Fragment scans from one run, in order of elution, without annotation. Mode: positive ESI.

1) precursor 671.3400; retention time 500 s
pk 615.275 100
pk 370.186 66
pk 671.337 55
pk 559.212 45
pk 371.189 44
pk 614.271 43
pk 369.182 40
pk 558.209 29
pk 181.026 20
pk 314.123 16

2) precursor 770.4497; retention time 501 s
pk 669.314 100
pk 667.172 13
pk 688.266 7
pk 532.392 7
pk 685.256 7
pk 610.305 6
pk 725.761 5
pk 686.210 5
pk 752.466 5
pk 719.045 5

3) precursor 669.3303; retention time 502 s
pk 369.182 100
pk 613.269 95
pk 557.206 55
pk 669.331 45
pk 313.120 29
pk 181.026 16
pk 283.109 11
pk 245.093 7
pk 383.198 4
pk 501.143 3

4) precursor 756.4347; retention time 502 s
pk 669.332 100
pk 613.269 96
pk 369.182 51
pk 557.207 27
pk 313.120 10
pk 181.026 4
pk 283.109 3

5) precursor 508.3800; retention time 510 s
pk 104.062 100
pk 490.410 26
pk 184.022 14
pk 449.245 9
pk 431.301 8
pk 450.291 3

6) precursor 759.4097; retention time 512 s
pk 401.208 100
pk 245.094 17
pk 701.357 13
pk 241.063 10
pk 184.073 10
pk 189.031 4
pk 371.197 4
pk 301.157 3

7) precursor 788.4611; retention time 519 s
pk 401.208 100
pk 245.094 19
pk 241.062 12
pk 701.357 9
pk 184.073 7
pk 189.031 5
pk 371.198 4

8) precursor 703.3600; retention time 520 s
pk 402.212 100
pk 403.214 86
pk 401.208 59
pk 245.093 52
pk 246.097 35
pk 241.062 27
pk 189.031 26
pk 242.066 20
pk 247.099 13
pk 190.035 7

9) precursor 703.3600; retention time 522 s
pk 402.196 100
pk 403.181 70
pk 401.196 61
pk 647.379 7
pk 245.066 4
pk 646.303 4
pk 241.039 3

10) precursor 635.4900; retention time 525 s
pk 626.938 100
pk 355.157 21
pk 173.064 17
pk 231.026 6
pk 617.347 5
pk 233.193 5
pk 579.319 5
pk 385.699 4
pk 356.781 4
pk 289.233 4

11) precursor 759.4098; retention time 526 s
pk 401.208 100
pk 283.263 23
pk 245.094 20
pk 701.359 17
pk 184.073 16
pk 241.062 10
pk 284.268 4
pk 301.156 4
pk 189.031 3

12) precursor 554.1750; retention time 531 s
pk 537.497 100
pk 536.494 75
pk 465.294 47
pk 371.049 37
pk 496.425 34
pk 511.368 19
pk 518.960 19
pk 522.481 14
pk 495.458 14
pk 535.598 14

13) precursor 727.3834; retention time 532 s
pk 669.456 100
pk 668.566 23
pk 709.457 20
pk 546.526 14
pk 667.529 12
pk 523.770 9
pk 626.560 6
pk 640.534 6
pk 644.683 6
pk 637.341 6

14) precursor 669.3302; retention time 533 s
pk 369.182 100
pk 613.269 94
pk 557.207 56
pk 669.332 42
pk 313.120 31
pk 181.026 18
pk 283.110 12
pk 245.094 8
pk 501.144 4
pk 339.172 4

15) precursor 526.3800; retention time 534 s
pk 184.073 100
pk 185.077 38
pk 186.078 26
pk 526.381 7
pk 104.107 6
pk 508.366 4

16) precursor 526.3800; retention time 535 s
pk 508.397 100
pk 184.079 60
pk 185.070 26
pk 186.077 20
pk 506.463 5
pk 509.397 4
pk 490.466 4

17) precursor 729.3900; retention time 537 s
pk 670.363 100
pk 671.430 32
pk 669.339 25
pk 614.350 21
pk 644.302 16
pk 711.511 9
pk 613.153 8
pk 647.254 7
pk 653.363 7
pk 567.897 7

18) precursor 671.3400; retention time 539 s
pk 615.275 100
pk 370.186 69
pk 671.337 57
pk 369.182 45
pk 614.271 45
pk 559.213 44
pk 371.189 43
pk 558.210 32
pk 314.123 20
pk 181.026 19

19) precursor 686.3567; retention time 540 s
pk 128.953 100
pk 343.222 61
pk 661.439 36
pk 652.840 31
pk 160.094 29
pk 473.896 28
pk 244.824 27
pk 325.112 23
pk 114.939 22

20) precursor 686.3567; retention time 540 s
pk 669.546 100
pk 601.300 75
pk 628.585 50
pk 668.710 37
pk 546.325 34
pk 627.483 34
pk 604.420 30
pk 596.522 28
pk 431.292 28
pk 605.191 27

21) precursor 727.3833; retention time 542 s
pk 669.398 100
pk 645.323 79
pk 637.723 19
pk 642.452 18
pk 692.165 16
pk 689.575 16
pk 526.312 16
pk 373.152 13
pk 671.374 13
pk 683.069 12

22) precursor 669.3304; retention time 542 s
pk 369.182 100
pk 613.269 89
pk 557.206 54
pk 669.332 37
pk 313.120 30
pk 181.026 19
pk 283.109 12
pk 245.094 8
pk 501.142 5
pk 227.047 3

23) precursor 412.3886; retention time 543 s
pk 301.141 100
pk 128.953 99
pk 327.227 80
pk 352.322 47
pk 244.932 43
pk 130.086 25
pk 176.073 22
pk 150.135 21

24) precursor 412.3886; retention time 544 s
pk 327.176 100
pk 395.336 89
pk 394.364 81
pk 352.308 76
pk 354.321 35
pk 301.342 28
pk 356.284 26
pk 367.435 21
pk 403.823 21
pk 377.323 17

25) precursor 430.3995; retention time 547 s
pk 311.367 100
pk 412.381 55
pk 371.199 45
pk 372.184 44
pk 413.350 41
pk 340.251 41
pk 342.151 29
pk 310.341 19
pk 321.023 11
pk 395.379 11

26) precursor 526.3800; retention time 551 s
pk 184.073 100
pk 104.107 44
pk 185.077 35
pk 526.377 30
pk 186.078 26
pk 105.110 15
pk 508.366 13

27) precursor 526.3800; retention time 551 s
pk 508.325 100
pk 507.373 33
pk 184.020 25
pk 185.017 10
pk 186.017 5
pk 506.356 4

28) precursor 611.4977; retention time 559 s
pk 593.378 100
pk 553.339 72
pk 355.052 72
pk 555.347 65
pk 594.439 49
pk 579.386 37
pk 355.997 35
pk 357.003 35
pk 506.571 27
pk 551.288 25

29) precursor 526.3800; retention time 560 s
pk 184.073 100
pk 104.107 45
pk 185.077 42
pk 526.377 33
pk 186.078 28
pk 105.110 14
pk 508.366 13
pk 465.235 3

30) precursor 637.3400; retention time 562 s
pk 637.342 100
pk 353.187 99
pk 581.282 97
pk 525.220 23
pk 165.031 13
pk 297.125 11
pk 241.062 8
pk 581.197 5
pk 525.152 3

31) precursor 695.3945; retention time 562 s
pk 637.342 100
pk 581.279 33
pk 353.187 16
pk 695.392 13
pk 128.953 6
pk 525.215 4

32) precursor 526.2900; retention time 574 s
pk 465.235 100
pk 526.288 71
pk 167.980 21
pk 184.073 13
pk 104.107 7
pk 185.077 5
pk 482.376 4
pk 483.245 4

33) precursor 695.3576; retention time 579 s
pk 637.478 100
pk 613.425 89
pk 677.494 78
pk 635.457 56
pk 621.476 46
pk 453.257 44
pk 610.190 40
pk 663.337 30
pk 575.656 27
pk 620.696 23

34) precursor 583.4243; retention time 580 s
pk 525.484 100
pk 565.560 77
pk 215.197 67
pk 527.323 55
pk 523.204 47
pk 566.393 37
pk 564.852 31
pk 526.494 21
pk 507.425 20
pk 501.343 15

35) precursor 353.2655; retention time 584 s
pk 335.141 100
pk 266.188 57
pk 336.264 38
pk 151.161 26
pk 317.267 20
pk 265.255 18
pk 297.351 17
pk 198.985 15
pk 221.047 15
pk 123.036 15

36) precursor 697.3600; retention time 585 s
pk 637.305 100
pk 638.310 39
pk 128.953 20
pk 184.073 7
pk 333.335 6
pk 667.422 6
pk 487.955 6
pk 145.927 5
pk 423.059 5
pk 688.429 5

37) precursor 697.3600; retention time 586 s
pk 637.303 100
pk 638.351 56
pk 615.375 25
pk 680.441 16
pk 639.434 12
pk 679.625 12
pk 613.140 11
pk 623.349 9
pk 607.577 8
pk 661.455 8

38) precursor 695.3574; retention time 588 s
pk 637.467 100
pk 677.458 71
pk 613.363 66
pk 635.217 62
pk 610.301 55
pk 612.647 40
pk 659.536 32
pk 457.408 29
pk 555.249 16
pk 365.251 15

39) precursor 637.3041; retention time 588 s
pk 637.310 100
pk 581.246 84
pk 393.080 14
pk 525.235 8
pk 336.989 5
pk 469.096 3

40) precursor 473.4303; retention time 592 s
pk 244.114 100
pk 173.097 42
pk 228.177 25
pk 286.230 24
pk 209.131 20
pk 226.179 18
pk 163.134 15
pk 198.160 13
pk 191.118 11
pk 131.137 9

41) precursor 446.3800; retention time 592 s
pk 128.953 100
pk 175.045 51
pk 369.181 22
pk 330.285 21
pk 164.920 20
pk 340.885 18
pk 342.834 17
pk 193.212 16
pk 160.126 12
pk 208.243 12

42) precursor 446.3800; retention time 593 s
pk 386.167 100
pk 428.309 81
pk 429.231 65
pk 430.057 62
pk 361.090 50
pk 245.238 43
pk 244.245 24
pk 387.183 18
pk 389.067 17
pk 404.148 17

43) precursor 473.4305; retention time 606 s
pk 417.216 100
pk 455.273 36
pk 415.262 31
pk 429.317 14
pk 388.076 14
pk 418.263 13
pk 391.068 13
pk 389.075 12
pk 456.296 12
pk 413.347 9

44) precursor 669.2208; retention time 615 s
pk 613.372 100
pk 587.186 87
pk 651.419 74
pk 611.365 68
pk 609.240 65
pk 584.321 59
pk 610.492 45
pk 637.470 42
pk 583.667 31
pk 571.252 31

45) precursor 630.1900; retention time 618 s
pk 373.220 100
pk 595.221 64
pk 447.165 61
pk 371.162 53
pk 372.233 51
pk 223.235 38
pk 225.168 31
pk 510.359 30
pk 612.764 26
pk 611.642 21

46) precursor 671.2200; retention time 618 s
pk 549.623 100
pk 586.057 20
pk 611.249 15
pk 653.385 14
pk 589.517 13
pk 549.011 8
pk 419.401 8
pk 451.453 7
pk 613.570 7
pk 612.409 6

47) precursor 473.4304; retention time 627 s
pk 286.290 100
pk 244.053 91
pk 228.120 84
pk 198.132 38
pk 173.069 36
pk 163.109 26
pk 209.082 26
pk 181.053 23
pk 227.220 22
pk 314.210 20

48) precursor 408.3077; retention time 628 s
pk 362.274 100
pk 250.130 90
pk 221.148 74
pk 266.169 65
pk 249.099 40
pk 220.136 29
pk 222.118 18
pk 294.138 16
pk 334.284 15
pk 390.264 8

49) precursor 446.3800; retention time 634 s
pk 429.239 100
pk 430.191 83
pk 428.225 81
pk 360.989 62
pk 388.139 43
pk 386.258 38
pk 411.262 30
pk 364.853 28
pk 414.395 25
pk 402.117 22

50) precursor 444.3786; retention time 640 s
pk 384.278 100
pk 427.362 78
pk 426.266 51
pk 311.333 32
pk 403.730 22
pk 386.324 20
pk 429.295 17
pk 325.253 16
pk 309.311 14
pk 385.432 13

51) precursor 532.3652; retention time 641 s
pk 447.468 100
pk 515.389 94
pk 514.382 68
pk 474.376 36
pk 473.351 32
pk 446.521 25
pk 513.498 21
pk 371.186 15
pk 497.352 15
pk 364.311 14

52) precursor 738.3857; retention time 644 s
pk 548.249 100
pk 229.138 4
pk 721.519 4
pk 679.405 3

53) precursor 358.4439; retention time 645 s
pk 340.421 100
pk 236.078 30
pk 341.279 28
pk 322.274 23
pk 298.996 17
pk 209.026 16
pk 312.276 16
pk 297.279 16
pk 191.244 12
pk 330.278 12

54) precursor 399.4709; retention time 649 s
pk 311.294 100
pk 213.055 40
pk 199.073 39
pk 296.295 19
pk 301.139 12
pk 143.011 11
pk 299.161 10
pk 381.319 8
pk 358.443 8
pk 310.313 6

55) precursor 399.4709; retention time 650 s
pk 311.310 100
pk 299.170 73
pk 381.245 17
pk 199.117 12
pk 296.343 6
pk 376.441 5
pk 255.243 5
pk 301.301 4
pk 339.320 4
pk 382.336 4

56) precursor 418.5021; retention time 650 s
pk 358.445 100
pk 376.455 43
pk 377.459 10

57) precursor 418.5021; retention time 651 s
pk 358.410 100
pk 359.425 18
pk 376.399 17
pk 401.295 4
pk 377.459 4

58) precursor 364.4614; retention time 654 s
pk 346.301 100
pk 347.382 98
pk 307.197 47
pk 323.264 25
pk 277.301 25
pk 308.283 21
pk 278.737 20
pk 336.406 19
pk 328.331 19
pk 271.804 18

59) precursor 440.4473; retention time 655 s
pk 440.448 100
pk 128.953 25
pk 358.147 12
pk 323.222 10
pk 175.984 4
pk 175.823 4
pk 244.791 4
pk 157.833 4
pk 102.957 4
pk 183.936 3

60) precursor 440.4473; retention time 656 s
pk 399.342 100
pk 423.371 91
pk 381.237 90
pk 422.441 89
pk 382.220 70
pk 383.216 29
pk 380.431 24
pk 353.416 24
pk 354.981 23
pk 323.107 20

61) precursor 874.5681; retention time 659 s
pk 789.298 100
pk 856.810 44
pk 793.246 38
pk 857.902 38
pk 816.504 34
pk 577.595 33
pk 792.416 31
pk 790.309 31
pk 568.477 28
pk 575.633 26

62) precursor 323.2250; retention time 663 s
pk 305.216 100
pk 263.134 32
pk 281.171 31
pk 306.376 26
pk 265.125 18
pk 125.046 15
pk 277.129 15
pk 236.165 13
pk 279.251 11
pk 207.228 11

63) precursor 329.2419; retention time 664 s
pk 311.387 100
pk 269.211 38
pk 246.955 35
pk 253.126 33
pk 268.312 25
pk 187.137 25
pk 255.197 18
pk 175.047 14
pk 173.020 13
pk 310.338 12

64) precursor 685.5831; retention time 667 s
pk 210.185 100
pk 227.212 50
pk 437.373 34
pk 226.180 10
pk 225.197 10
pk 419.363 9
pk 209.178 9
pk 625.412 8
pk 128.954 7
pk 420.349 7

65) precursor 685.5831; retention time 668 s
pk 595.489 100
pk 453.330 34
pk 437.367 20
pk 435.354 16
pk 594.519 13
pk 483.427 8
pk 436.357 5
pk 653.559 5
pk 498.412 5
pk 226.149 5

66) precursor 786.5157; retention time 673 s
pk 701.248 100
pk 184.131 53
pk 702.248 51
pk 705.206 42
pk 546.450 42
pk 568.297 37
pk 726.407 37
pk 728.444 32
pk 704.347 28
pk 769.560 24

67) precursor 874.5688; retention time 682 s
pk 789.260 100
pk 874.579 88
pk 601.672 47
pk 856.642 47
pk 790.213 39
pk 857.715 38
pk 816.665 37
pk 577.549 31
pk 814.692 25
pk 792.874 25

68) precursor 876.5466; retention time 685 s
pk 756.510 100
pk 791.357 84
pk 859.566 50
pk 577.609 49
pk 794.262 38
pk 858.617 30
pk 816.393 30
pk 603.491 29
pk 818.251 27
pk 818.984 25

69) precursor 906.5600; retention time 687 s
pk 889.622 100
pk 888.742 51
pk 821.075 14
pk 848.851 13
pk 429.110 13
pk 822.273 11
pk 824.175 10
pk 636.382 9
pk 825.262 7
pk 355.083 7

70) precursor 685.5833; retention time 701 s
pk 210.185 100
pk 227.212 40
pk 625.418 8
pk 437.374 7
pk 209.179 4
pk 128.953 4
pk 420.348 3

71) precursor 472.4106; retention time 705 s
pk 454.364 100
pk 414.302 74
pk 455.383 70
pk 386.920 67
pk 417.304 43
pk 390.983 38
pk 412.048 35
pk 413.068 29
pk 415.356 26
pk 398.199 26

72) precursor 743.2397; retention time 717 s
pk 683.503 100
pk 657.750 67
pk 685.549 66
pk 661.380 62
pk 660.344 51
pk 658.538 45
pk 699.170 44
pk 684.429 41
pk 184.096 41
pk 725.485 34

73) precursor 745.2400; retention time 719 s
pk 660.263 100
pk 184.162 93
pk 727.639 82
pk 625.455 81
pk 662.919 54
pk 689.382 54
pk 685.428 52
pk 663.538 43
pk 602.594 33
pk 671.523 25

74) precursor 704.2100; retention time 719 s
pk 669.159 100
pk 447.096 81
pk 431.069 62
pk 373.129 41
pk 445.079 38
pk 371.069 27
pk 619.348 26
pk 429.130 24
pk 446.174 21
pk 357.090 21

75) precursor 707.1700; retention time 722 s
pk 707.169 100
pk 184.073 21
pk 625.419 1
pk 125.000 1

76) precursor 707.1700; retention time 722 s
pk 689.559 100
pk 184.041 65
pk 625.390 23
pk 451.387 7
pk 672.340 6
pk 622.214 4
pk 671.653 4
pk 621.537 3
pk 647.617 3
pk 449.316 3

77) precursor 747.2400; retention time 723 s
pk 662.544 100
pk 729.573 98
pk 689.348 88
pk 730.514 70
pk 687.401 67
pk 184.124 65
pk 728.635 60
pk 664.989 50
pk 665.877 48
pk 703.456 41

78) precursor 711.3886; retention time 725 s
pk 626.420 100
pk 626.318 37
pk 625.412 29
pk 128.954 22
pk 653.332 17
pk 454.290 13
pk 283.110 10
pk 540.059 9
pk 330.204 9
pk 701.861 9

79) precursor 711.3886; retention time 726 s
pk 626.402 100
pk 653.439 87
pk 652.804 29
pk 651.510 20
pk 629.122 17
pk 625.353 17
pk 692.954 9
pk 666.983 8
pk 341.401 8
pk 667.771 8

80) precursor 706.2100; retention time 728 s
pk 620.884 100
pk 621.555 76
pk 688.791 75
pk 623.318 72
pk 646.360 58
pk 183.959 49
pk 670.936 42
pk 624.198 35
pk 650.473 31
pk 649.117 31

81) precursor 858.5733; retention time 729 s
pk 773.303 100
pk 776.575 86
pk 800.504 46
pk 798.645 34
pk 841.387 31
pk 422.209 31
pk 691.607 27
pk 706.471 26
pk 701.697 25
pk 640.310 23

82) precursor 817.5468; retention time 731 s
pk 632.256 100
pk 576.241 82
pk 688.250 22
pk 219.127 9

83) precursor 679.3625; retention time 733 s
pk 621.390 100
pk 619.492 88
pk 597.088 81
pk 661.493 77
pk 594.481 61
pk 662.451 34
pk 593.840 30
pk 620.316 17
pk 647.258 17
pk 618.428 17

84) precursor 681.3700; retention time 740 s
pk 622.303 100
pk 621.344 69
pk 561.430 38
pk 618.466 33
pk 598.787 31
pk 596.871 30
pk 599.575 29
pk 607.306 28
pk 623.398 28
pk 663.496 26

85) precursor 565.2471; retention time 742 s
pk 104.107 100
pk 184.073 22
pk 509.185 9
pk 223.052 7
pk 279.114 6
pk 453.123 5
pk 105.110 5
pk 271.205 5
pk 565.247 4
pk 125.000 4

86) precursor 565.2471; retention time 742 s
pk 509.114 100
pk 335.136 21
pk 271.150 11
pk 279.057 7
pk 453.066 6
pk 547.605 5
pk 215.082 5
pk 241.216 4

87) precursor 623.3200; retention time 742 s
pk 623.316 100
pk 434.157 42
pk 433.153 28
pk 435.159 12
pk 378.095 6
pk 147.117 5
pk 377.092 5
pk 244.998 4
pk 148.120 3
pk 271.206 3

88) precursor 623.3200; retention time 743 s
pk 567.257 100
pk 511.213 33
pk 566.293 27
pk 510.200 20
pk 434.128 11
pk 336.173 9
pk 272.195 9
pk 337.180 6
pk 433.180 6
pk 271.261 6

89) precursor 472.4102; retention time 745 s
pk 454.351 100
pk 455.290 61
pk 413.023 59
pk 387.009 59
pk 472.417 55
pk 414.309 47
pk 390.992 45
pk 417.311 43
pk 387.939 40
pk 412.127 32

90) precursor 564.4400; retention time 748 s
pk 546.747 100
pk 547.377 90
pk 478.891 53
pk 545.826 35
pk 503.171 35
pk 506.356 28
pk 509.247 27
pk 504.313 24
pk 483.209 22
pk 479.892 19

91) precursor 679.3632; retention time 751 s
pk 621.402 100
pk 597.089 87
pk 594.106 83
pk 619.266 70
pk 661.720 61
pk 595.048 60
pk 662.618 43
pk 643.883 31
pk 379.332 22
pk 598.080 19

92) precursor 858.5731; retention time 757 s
pk 720.608 100
pk 773.368 47
pk 798.745 28
pk 841.545 19
pk 774.174 16
pk 840.588 16
pk 776.970 15
pk 775.811 15
pk 836.119 13
pk 814.388 13

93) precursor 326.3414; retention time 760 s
pk 239.209 100
pk 308.278 80
pk 244.977 66
pk 250.993 42
pk 309.114 40
pk 298.200 35
pk 268.953 28
pk 267.181 23
pk 136.950 22
pk 241.058 18

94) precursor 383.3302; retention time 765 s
pk 365.424 100
pk 366.391 20
pk 323.294 18
pk 325.115 16
pk 247.291 13
pk 301.086 12
pk 299.024 12
pk 271.242 12
pk 157.203 10
pk 347.367 10

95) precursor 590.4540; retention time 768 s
pk 573.447 100
pk 572.592 78
pk 508.991 54
pk 504.977 41
pk 531.358 26
pk 184.138 22
pk 532.979 18
pk 513.418 16
pk 508.020 16
pk 532.220 15

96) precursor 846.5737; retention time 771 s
pk 829.696 100
pk 773.475 84
pk 761.293 35
pk 829.017 33
pk 717.431 23
pk 846.575 23
pk 786.106 20
pk 801.602 18
pk 764.829 16
pk 219.211 14

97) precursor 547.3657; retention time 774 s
pk 529.456 100
pk 547.365 64
pk 530.333 30
pk 528.366 26
pk 462.957 24
pk 489.286 19
pk 465.069 19
pk 393.376 14
pk 462.036 14
pk 487.244 12

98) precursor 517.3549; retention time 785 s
pk 499.496 100
pk 459.336 25
pk 457.343 21
pk 481.519 18
pk 432.906 16
pk 485.464 15
pk 500.395 13
pk 435.033 12
pk 431.934 11
pk 321.346 10

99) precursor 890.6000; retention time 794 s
pk 805.422 100
pk 808.254 75
pk 809.132 51
pk 832.477 36
pk 830.336 30
pk 831.377 28
pk 846.681 21
pk 827.645 20
pk 828.592 18
pk 690.609 17

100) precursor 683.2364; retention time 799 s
pk 625.391 100
pk 601.326 33
pk 623.161 29
pk 599.287 27
pk 598.196 26
pk 623.894 19
pk 627.420 18
pk 558.602 18
pk 657.004 17
pk 666.646 14

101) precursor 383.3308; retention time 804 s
pk 365.349 100
pk 323.232 30
pk 298.060 14
pk 366.340 12
pk 339.041 10
pk 175.192 10
pk 325.175 9
pk 253.253 9
pk 296.228 8
pk 285.297 8

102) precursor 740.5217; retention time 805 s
pk 681.479 100
pk 723.475 51
pk 659.399 38
pk 658.241 31
pk 282.237 30
pk 654.790 30
pk 680.599 29
pk 655.750 28
pk 722.620 26
pk 682.493 20

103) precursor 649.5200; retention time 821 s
pk 184.038 100
pk 185.033 42
pk 186.035 17
pk 631.592 14

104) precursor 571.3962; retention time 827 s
pk 554.296 100
pk 563.027 98
pk 553.260 86
pk 486.025 74
pk 486.993 64
pk 272.296 55
pk 511.197 52
pk 562.306 45
pk 451.438 40
pk 489.190 32

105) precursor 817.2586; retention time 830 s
pk 283.037 100
pk 535.505 31
pk 557.520 29
pk 575.560 4

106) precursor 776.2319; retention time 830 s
pk 355.070 100
pk 341.018 39
pk 299.061 37
pk 285.009 32
pk 184.073 31
pk 359.027 31
pk 281.051 29
pk 223.063 23
pk 149.045 16
pk 225.043 14

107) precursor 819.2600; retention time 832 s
pk 283.006 100
pk 558.613 22
pk 284.040 20
pk 536.702 19
pk 537.503 13
pk 285.104 12
pk 557.635 10
pk 535.589 7
pk 682.630 7
pk 737.592 7

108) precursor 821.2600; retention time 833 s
pk 762.699 100
pk 761.381 68
pk 803.285 68
pk 736.441 62
pk 602.371 49
pk 804.870 47
pk 285.035 39
pk 739.379 39
pk 787.500 38
pk 638.697 35

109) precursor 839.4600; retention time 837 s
pk 286.984 100
pk 696.487 18
pk 780.619 10
pk 720.708 7
pk 569.284 5
pk 821.505 5
pk 754.528 4

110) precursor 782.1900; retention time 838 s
pk 696.570 100
pk 697.556 56
pk 695.745 9
pk 722.554 8

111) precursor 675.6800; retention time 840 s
pk 184.073 100
pk 185.077 29
pk 186.078 13

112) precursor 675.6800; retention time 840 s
pk 338.316 100
pk 184.019 34
pk 185.016 12
pk 657.597 5
pk 186.034 4
pk 321.270 4

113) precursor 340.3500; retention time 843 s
pk 323.297 100
pk 305.304 47
pk 322.322 12
pk 304.340 7
pk 303.324 3
pk 270.244 3

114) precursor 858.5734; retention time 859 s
pk 713.568 100
pk 798.606 95
pk 776.340 69
pk 840.531 54
pk 773.674 48
pk 673.577 38
pk 800.757 30
pk 828.659 28
pk 814.848 25
pk 777.270 25

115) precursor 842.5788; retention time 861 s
pk 757.599 100
pk 783.521 26
pk 782.813 13
pk 784.413 7
pk 786.443 7
pk 760.276 6
pk 548.827 6
pk 787.676 5
pk 452.038 5
pk 698.699 5

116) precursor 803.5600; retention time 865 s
pk 219.140 100
pk 220.132 71
pk 786.327 49
pk 221.125 18
pk 730.446 8
pk 203.090 6
pk 204.163 5
pk 729.449 5
pk 784.580 3

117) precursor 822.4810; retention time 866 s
pk 766.389 100
pk 604.272 54
pk 763.510 8
pk 548.224 7
pk 762.643 4
pk 737.320 4

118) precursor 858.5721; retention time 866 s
pk 640.258 100
pk 840.390 90
pk 822.379 58
pk 773.247 53
pk 776.181 38
pk 800.560 33
pk 799.397 33
pk 798.571 31
pk 673.554 31
pk 578.100 26

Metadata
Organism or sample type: Homo sapiens
Instrument: LTQ Velos ETD
Study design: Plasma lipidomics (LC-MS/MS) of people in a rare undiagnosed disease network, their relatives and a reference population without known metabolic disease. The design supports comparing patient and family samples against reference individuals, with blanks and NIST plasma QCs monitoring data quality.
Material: blood plasma
Clinical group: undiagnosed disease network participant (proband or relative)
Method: LC-MS/MS lipidomics positive mode
Study: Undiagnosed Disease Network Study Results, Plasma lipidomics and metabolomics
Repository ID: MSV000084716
